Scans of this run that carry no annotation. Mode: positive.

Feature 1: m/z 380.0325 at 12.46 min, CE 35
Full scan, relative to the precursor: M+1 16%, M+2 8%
311.934 100

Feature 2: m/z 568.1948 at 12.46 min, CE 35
284.065 100
285.131 86
445.136 4
465.943 6
532.421 12
555.650 3

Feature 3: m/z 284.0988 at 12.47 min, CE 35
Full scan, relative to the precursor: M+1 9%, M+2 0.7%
152.021 100

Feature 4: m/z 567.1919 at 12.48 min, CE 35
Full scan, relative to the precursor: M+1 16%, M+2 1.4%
284.058 100

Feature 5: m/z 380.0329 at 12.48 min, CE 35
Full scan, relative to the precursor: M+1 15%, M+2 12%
311.928 100

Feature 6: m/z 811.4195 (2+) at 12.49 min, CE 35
666.480 18
680.276 57
681.066 14
722.810 16
723.471 4
727.986 5
736.763 100
737.502 31
788.505 25
793.369 6
794.112 7
995.564 3
1065.305 4
1066.406 8
1164.487 7
1165.502 17
1166.631 6
1221.758 3
1222.590 8

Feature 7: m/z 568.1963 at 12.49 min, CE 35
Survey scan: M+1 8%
284.056 100
285.062 95
334.076 11
415.887 3
421.250 15
436.269 5
515.035 6
521.919 3
550.077 3
554.422 18
556.793 4

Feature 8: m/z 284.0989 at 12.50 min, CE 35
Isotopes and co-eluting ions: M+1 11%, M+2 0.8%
152.050 100

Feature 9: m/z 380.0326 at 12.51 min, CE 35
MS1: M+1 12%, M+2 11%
311.912 100

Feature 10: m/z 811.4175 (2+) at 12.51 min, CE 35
666.219 10
666.890 4
680.241 54
681.010 15
722.774 12
723.437 5
728.032 7
736.778 100
737.548 24
788.524 22
793.676 9
801.833 3
995.462 4
1065.517 4
1066.502 6
1164.640 10
1165.554 16
1166.532 6
1222.441 9
1223.609 3

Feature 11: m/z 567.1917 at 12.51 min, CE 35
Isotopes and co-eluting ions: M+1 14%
284.079 100
409.107 5
458.344 3
536.367 4
545.185 6
548.990 9
554.134 5
557.487 7

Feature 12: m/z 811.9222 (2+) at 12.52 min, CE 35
308.262 3
665.982 4
666.796 10
680.125 23
680.965 40
723.203 10
723.979 5
728.176 6
729.001 3
737.167 100
737.919 20
788.951 23
794.169 8
802.602 5
995.420 3
1066.470 5
1067.456 3
1164.492 4
1165.466 9
1166.465 13
1222.528 3
1223.510 7

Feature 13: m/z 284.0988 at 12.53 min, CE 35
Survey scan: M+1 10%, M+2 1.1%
152.061 100

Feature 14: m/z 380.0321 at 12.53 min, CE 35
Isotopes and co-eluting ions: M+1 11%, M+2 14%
311.966 100

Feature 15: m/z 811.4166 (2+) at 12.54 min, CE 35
666.183 13
666.953 5
680.207 49
680.940 20
722.799 14
723.647 5
728.115 4
736.766 100
737.553 30
788.326 18
788.933 6
793.344 6
794.078 8
995.383 4
1065.405 5
1066.471 8
1164.542 10
1165.533 19
1166.485 6
1222.525 8

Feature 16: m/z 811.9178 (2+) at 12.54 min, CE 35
666.115 6
666.829 10
680.173 18
680.805 38
681.560 12
723.293 13
728.650 4
737.152 100
737.966 24
788.958 23
794.114 13
794.970 4
802.695 6
1065.896 4
1066.574 3
1067.458 6
1164.648 5
1165.578 11
1166.514 14
1222.745 5
1223.653 8

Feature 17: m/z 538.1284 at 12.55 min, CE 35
231.099 7
306.115 13
317.153 6
334.031 100
409.043 62
520.183 10

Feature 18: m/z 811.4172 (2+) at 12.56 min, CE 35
666.240 12
680.257 39
680.870 10
722.842 11
723.522 4
728.549 4
736.968 100
788.268 14
788.933 4
793.638 7
802.101 4
1065.481 4
1066.486 7
1164.497 6
1165.580 16
1166.570 6
1221.762 3
1222.500 5

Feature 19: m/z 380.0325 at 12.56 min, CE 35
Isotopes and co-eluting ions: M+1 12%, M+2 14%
311.921 100

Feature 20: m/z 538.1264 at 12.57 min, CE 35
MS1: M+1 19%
231.079 8
306.094 14
317.128 6
334.016 100
408.991 62
520.098 10

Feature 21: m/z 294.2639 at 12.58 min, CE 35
165.147 6
182.087 15
249.164 100
276.194 5

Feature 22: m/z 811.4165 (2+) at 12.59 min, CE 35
666.380 12
680.367 49
681.451 3
722.853 10
723.610 4
736.944 100
737.893 6
788.321 12
789.100 6
793.589 12
794.425 3
1065.543 3
1066.455 7
1164.496 6
1165.524 16
1166.510 5
1222.474 6

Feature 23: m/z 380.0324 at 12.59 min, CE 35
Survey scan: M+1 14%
311.926 100

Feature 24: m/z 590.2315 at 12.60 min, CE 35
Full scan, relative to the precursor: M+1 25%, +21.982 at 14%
245.090 100
346.135 3
356.104 7
374.142 15
572.237 9

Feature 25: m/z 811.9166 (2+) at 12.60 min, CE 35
666.191 5
667.011 10
680.540 55
681.417 9
722.731 6
723.516 11
728.390 5
737.188 100
737.964 18
789.154 20
793.865 5
794.576 8
802.638 3
1066.456 3
1067.476 5
1164.425 5
1165.582 8
1166.525 12
1222.585 5
1223.552 4

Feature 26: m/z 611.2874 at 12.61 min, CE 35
195.040 14
196.070 9
197.209 5
236.090 6
237.197 4
365.287 5
366.179 6
367.210 10
369.160 4
370.110 8
397.182 34
398.256 54
399.247 76
436.213 7
437.220 8
438.274 12
448.188 14
449.216 54
450.245 100
579.389 37
593.230 4
594.237 4

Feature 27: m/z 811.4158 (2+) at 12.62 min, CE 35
666.212 9
666.880 4
680.242 41
681.023 14
722.770 11
723.489 3
727.699 3
728.385 4
736.346 12
736.977 100
737.909 4
788.351 16
789.025 9
793.292 3
793.934 6
801.911 4
1065.538 5
1066.546 6
1164.395 7
1165.492 18
1166.491 5
1222.531 7

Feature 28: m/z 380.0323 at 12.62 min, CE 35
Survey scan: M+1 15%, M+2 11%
311.957 100

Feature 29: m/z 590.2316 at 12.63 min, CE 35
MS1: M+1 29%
245.112 100
346.101 4
356.110 7
374.163 13
572.037 7

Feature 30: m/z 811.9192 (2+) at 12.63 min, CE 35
666.684 16
679.797 7
680.668 57
681.420 10
722.751 4
723.467 14
728.539 5
736.802 54
737.506 100
738.447 5
788.978 26
794.171 16
802.531 6
1065.489 4
1066.358 6
1067.454 7
1164.448 6
1165.494 13
1166.495 17
1167.522 4
1222.574 6
1223.588 6

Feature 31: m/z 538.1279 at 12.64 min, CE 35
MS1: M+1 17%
231.174 7
306.077 13
317.064 5
334.035 100
409.049 64
520.214 9

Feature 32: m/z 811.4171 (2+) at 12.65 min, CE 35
666.375 11
679.830 7
680.554 45
722.803 11
723.542 5
728.211 5
736.913 100
737.941 6
788.509 19
793.650 11
802.017 4
995.445 3
1065.465 4
1066.488 6
1164.529 6
1165.548 15
1166.547 3
1221.467 4
1222.471 6
1223.447 3

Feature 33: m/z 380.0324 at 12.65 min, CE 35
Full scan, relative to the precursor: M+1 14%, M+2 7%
311.933 100

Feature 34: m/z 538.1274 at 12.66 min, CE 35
231.112 8
306.141 13
317.095 6
334.052 100
409.029 64
520.200 11

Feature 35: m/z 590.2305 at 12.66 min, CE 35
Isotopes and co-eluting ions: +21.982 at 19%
245.174 100
346.114 4
356.160 7
374.205 12
572.057 7

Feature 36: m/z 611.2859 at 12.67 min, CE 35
175.179 4
195.174 12
196.208 7
237.229 4
365.233 5
366.165 9
367.218 10
369.272 9
370.250 6
397.220 37
398.246 58
399.228 78
436.270 7
437.192 9
438.143 12
448.185 17
449.216 61
450.186 100
578.332 5
579.202 45
593.167 4
594.329 5

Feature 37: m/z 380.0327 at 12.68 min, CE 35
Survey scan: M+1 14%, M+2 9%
311.944 100

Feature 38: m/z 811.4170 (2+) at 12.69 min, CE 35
666.289 8
667.006 4
680.195 34
680.970 16
722.995 14
728.057 4
736.938 100
788.298 13
789.018 9
793.526 8
802.047 3
995.453 3
1066.461 6
1164.551 6
1165.510 15
1166.468 5
1222.565 5

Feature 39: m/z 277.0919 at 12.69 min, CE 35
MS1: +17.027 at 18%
86.960 5
115.053 100
137.066 8
175.038 5
177.119 23
186.983 6
205.060 6
221.153 10
230.951 13
233.113 7
235.217 59
242.148 4
249.020 5
259.060 69
268.200 9

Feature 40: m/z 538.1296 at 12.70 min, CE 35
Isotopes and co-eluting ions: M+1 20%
231.106 7
306.107 11
317.059 6
334.138 100
409.137 65
520.144 11

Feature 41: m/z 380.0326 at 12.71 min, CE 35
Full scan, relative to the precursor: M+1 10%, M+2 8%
311.974 100

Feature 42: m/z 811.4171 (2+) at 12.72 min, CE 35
666.238 17
667.035 3
680.227 51
681.049 16
722.739 11
723.481 4
728.143 8
736.740 100
737.500 36
788.302 17
789.016 8
793.683 14
802.061 5
995.473 5
1065.469 4
1066.529 7
1164.491 10
1165.547 17
1166.562 6
1221.341 4
1222.474 9
1223.564 3

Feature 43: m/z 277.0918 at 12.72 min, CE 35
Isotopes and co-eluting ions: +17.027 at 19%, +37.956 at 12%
86.997 5
90.992 3
115.135 80
137.140 6
163.041 4
177.199 12
187.124 5
193.170 4
205.076 4
216.822 4
218.941 4
220.890 13
231.080 11
232.249 7
232.948 3
235.199 57
241.871 8
249.117 16
259.028 100
267.951 8
269.154 6
270.942 6

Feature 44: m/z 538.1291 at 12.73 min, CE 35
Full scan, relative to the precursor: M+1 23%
231.134 7
306.113 14
317.128 5
334.125 100
409.039 61
520.096 10

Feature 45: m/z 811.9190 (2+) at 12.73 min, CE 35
666.216 9
667.029 14
680.578 71
681.340 12
722.607 7
723.493 15
728.199 5
728.965 7
736.736 52
737.358 100
737.992 32
789.036 38
794.191 18
802.607 9
1065.426 5
1066.494 6
1067.554 6
1164.451 9
1165.517 15
1166.554 19
1222.658 6
1223.592 9

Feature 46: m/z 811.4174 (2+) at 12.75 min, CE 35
666.491 19
680.261 52
680.919 17
722.766 14
723.440 5
727.593 3
736.783 100
737.471 33
788.472 23
793.841 8
802.147 4
995.589 4
1066.432 8
1164.703 11
1165.529 16
1166.585 7
1222.597 8
1223.602 3

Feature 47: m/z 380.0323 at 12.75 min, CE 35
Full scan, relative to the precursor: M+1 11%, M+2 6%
311.953 100

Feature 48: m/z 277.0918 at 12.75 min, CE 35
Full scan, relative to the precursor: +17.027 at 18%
115.025 44
136.998 6
161.192 4
173.218 5
177.146 18
186.791 3
217.115 4
221.157 8
231.036 21
231.963 9
232.996 8
235.080 41
248.975 6
250.123 3
258.992 100
260.035 4
268.260 9

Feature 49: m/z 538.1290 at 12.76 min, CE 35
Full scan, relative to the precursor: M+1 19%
231.149 8
306.115 12
317.142 6
334.020 100
409.017 58
520.065 10

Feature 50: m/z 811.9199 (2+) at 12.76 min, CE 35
666.653 17
667.438 4
680.243 35
680.929 58
722.878 6
723.531 14
728.647 9
736.906 66
737.565 100
788.764 24
789.441 9
794.121 19
802.647 7
996.512 4
1066.427 7
1067.415 7
1164.456 7
1165.472 15
1166.514 20
1167.493 4
1222.594 7
1223.527 8

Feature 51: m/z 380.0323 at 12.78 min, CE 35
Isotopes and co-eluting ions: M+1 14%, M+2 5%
311.936 100

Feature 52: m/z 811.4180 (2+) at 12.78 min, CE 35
666.228 12
666.962 6
679.829 11
680.440 54
681.358 5
722.808 15
723.557 5
728.319 6
736.790 100
737.561 34
788.611 29
793.673 11
794.618 3
802.053 5
995.390 3
1065.492 5
1066.515 7
1164.493 9
1165.503 20
1166.585 5
1221.433 4
1222.502 6

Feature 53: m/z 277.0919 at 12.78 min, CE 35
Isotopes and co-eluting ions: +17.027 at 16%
115.028 100
137.085 7
148.139 4
174.936 3
177.215 28
187.055 5
217.065 4
231.099 8
232.283 6
233.163 6
235.172 71
245.114 3
248.993 13
255.265 4
259.046 64
260.180 9

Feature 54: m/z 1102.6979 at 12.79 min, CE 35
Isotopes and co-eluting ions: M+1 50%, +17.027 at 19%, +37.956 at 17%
339.290 11
372.340 4
392.197 4
485.307 27
486.380 25
537.195 4
607.271 11
608.430 6
633.098 7
647.368 22
648.394 35
665.236 84
666.315 100
746.291 6
833.632 5
834.535 6
892.412 11
893.466 8
971.517 6
989.602 7
1044.441 42
1084.650 50

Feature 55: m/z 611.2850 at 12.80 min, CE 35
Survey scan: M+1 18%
195.137 14
196.162 12
197.138 4
236.121 8
237.232 6
365.148 5
366.227 10
367.249 13
368.236 6
369.184 8
370.320 9
397.220 37
398.227 64
399.243 100
437.190 11
438.259 14
448.286 23
449.232 75
450.195 98
579.292 50
593.300 6
594.281 5

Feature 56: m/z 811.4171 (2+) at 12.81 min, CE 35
666.188 16
667.024 5
680.277 49
681.026 16
722.992 22
728.179 4
736.432 24
737.040 100
737.890 7
788.364 14
789.040 7
793.687 12
802.001 4
994.623 3
995.514 4
1065.463 5
1066.428 12
1067.632 3
1164.505 8
1165.593 19
1166.593 6
1222.509 9

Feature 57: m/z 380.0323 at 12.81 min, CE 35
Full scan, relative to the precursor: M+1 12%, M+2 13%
311.936 100

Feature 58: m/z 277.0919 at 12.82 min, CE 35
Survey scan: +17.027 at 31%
87.064 12
115.097 100
137.155 9
175.101 5
177.211 14
204.908 4
216.979 7
219.107 3
221.236 11
230.905 15
235.247 62
241.231 5
259.071 32
260.225 4
267.953 4

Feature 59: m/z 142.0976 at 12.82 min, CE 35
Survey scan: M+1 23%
97.907 100
100.126 4
114.031 17
124.108 14
125.106 3

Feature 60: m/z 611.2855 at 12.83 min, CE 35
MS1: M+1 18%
195.046 11
196.066 9
197.171 5
236.118 5
365.268 5
366.204 10
367.214 15
368.332 7
369.306 7
370.266 11
397.199 37
398.257 67
399.271 94
436.293 7
437.215 9
438.248 11
448.225 23
449.217 59
450.212 100
579.333 40
593.330 4
594.385 5

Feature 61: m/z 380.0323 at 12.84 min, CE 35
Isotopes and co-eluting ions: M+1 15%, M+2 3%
311.953 100

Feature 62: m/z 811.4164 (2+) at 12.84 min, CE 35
666.255 10
680.263 41
680.978 15
722.781 9
723.401 4
728.158 5
736.971 100
788.317 14
789.016 6
793.647 7
802.076 3
995.428 3
1065.589 4
1066.459 6
1164.421 6
1165.552 13
1166.507 5
1222.555 7

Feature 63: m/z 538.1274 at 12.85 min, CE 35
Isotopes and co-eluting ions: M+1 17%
231.161 8
306.047 13
317.127 6
334.136 100
409.119 63
520.157 10

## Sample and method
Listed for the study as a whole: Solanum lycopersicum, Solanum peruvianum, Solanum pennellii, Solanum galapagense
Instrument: LTQ-FT (Thermo Fisher Scientific)
This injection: organism: Solanum lycopersicum; cultivar: Furikoma; tissue: fruit
Study: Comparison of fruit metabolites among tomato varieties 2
